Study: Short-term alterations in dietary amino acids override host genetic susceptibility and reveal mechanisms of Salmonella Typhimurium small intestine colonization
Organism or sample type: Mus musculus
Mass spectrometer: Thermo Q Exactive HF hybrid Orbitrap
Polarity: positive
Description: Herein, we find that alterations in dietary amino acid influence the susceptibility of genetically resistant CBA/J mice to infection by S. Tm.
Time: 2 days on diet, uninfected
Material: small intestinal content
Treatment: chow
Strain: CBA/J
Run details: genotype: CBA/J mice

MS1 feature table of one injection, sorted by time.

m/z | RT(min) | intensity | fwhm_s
234.0873 | 7.83 | 1.3e6 | 5
256.1290 | 7.83 | 7.0e5 | 10
201.0870 | 7.84 | 2.1e6 | 2
190.0975 | 7.84 | 1.1e6 | 5
365.1053 | 7.84 | 7.4e5 | 14
602.2777 | 7.84 | 6.7e5 | 5
230.1216 | 7.84 | 6.4e5 | 13
285.1192 | 7.84 | 5.5e5 | 5
360.1497 | 7.85 | 1.6e6 | 7
891.4347 | 7.85 | 7.5e5 | 4
545.2928 | 7.85 | 5.7e5 | 6
413.1776 | 7.86 | 7.8e5 | 4
490.1765 | 7.86 | 5.6e5 | 5
169.0584 | 7.86 | 5.5e5 | 6
219.0975 | 7.87 | 1.4e6 | 5
102.0550 | 7.87 | 2.7e6 | 5
953.9821 | 7.87 | 7.4e5 | 4
101.0710 | 7.87 | 5.7e5 | 6
242.1862 | 7.87 | 5.4e5 | 6
363.1871 | 7.87 | 5.2e5 | 5
359.2649 | 7.88 | 7.0e5 | 5
395.1559 | 7.88 | 4.3e5 | 5
745.3835 | 7.88 | 4.2e5 | 5
490.1965 | 7.88 | 7.8e5 | 7
289.1504 | 7.89 | 8.1e5 | 6
953.4803 | 7.89 | 6.4e5 | 4
85.0764 | 7.89 | 4.3e5 | 5
106.0499 | 7.90 | 1.8e6 | 1
245.1325 | 7.90 | 1.5e6 | 5
256.0926 | 7.90 | 1.0e6 | 5
186.1601 | 7.90 | 6.2e5 | 4
145.1448 | 7.91 | 1.2e6 | 5
233.1495 | 7.91 | 7.5e5 | 6
396.1399 | 7.91 | 5.5e5 | 6
434.2242 | 7.91 | 4.6e5 | 5
342.1406 | 7.91 | 5.1e5 | 5
595.3560 | 7.91 | 5.1e5 | 4
224.1129 | 7.92 | 3.5e6 | 22
191.1026 | 7.92 | 1.1e6 | 2
546.2876 | 7.92 | 7.7e5 | 5
